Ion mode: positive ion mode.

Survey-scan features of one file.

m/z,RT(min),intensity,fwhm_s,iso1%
569.236,11.48,6.0e1,3,-
568.237,11.48,5.7e1,4,-
603.284,11.48,1.6e1,5,-
261.227,11.49,1.0e2,9,-
992.581,11.49,2.6e1,5,-
287.622,11.49,2.4e1,4,-
1051.622,11.50,7.7e1,13,-
139.992,11.50,5.2e1,10,-
130.968,11.50,2.9e1,4,-
452.249,11.51,6.0e1,6,-
143.964,11.51,2.9e1,5,-
145.950,11.51,1.7e1,4,-
1094.535,11.51,5.1e0,3,-
560.367,11.52,2.7e1,3,-
100.513,11.53,4.8e1,4,-
543.310,11.53,4.7e1,8,-
110.020,11.53,4.5e1,29,-
141.968,11.53,5.9e1,10,-
184.985,11.53,3.4e1,3,-
536.205,11.53,1.1e1,5,-
629.208,11.53,7.1e0,6,-
580.282,11.54,7.9e1,7,-
521.600,11.54,1.3e1,7,-
243.216,11.55,2.0e1,4,-
241.895,11.55,2.0e1,4,-
548.360,11.55,1.8e1,5,-
635.210,11.56,8.0e1,7,-
620.263,11.56,1.9e1,5,-
559.175,11.57,2.6e1,6,-
406.182,11.57,1.7e1,10,-
546.370,11.58,1.2e2,10,-
533.349,11.58,4.7e1,10,-
545.276,11.58,2.8e1,3,-
112.518,11.58,1.9e1,4,-
582.280,11.58,1.6e1,7,-
469.235,11.58,1.1e2,5,-
511.262,11.58,4.9e1,9,-
544.282,11.58,3.6e1,4,-
113.019,11.58,2.3e1,9,-
309.203,11.59,2.4e1,4,-
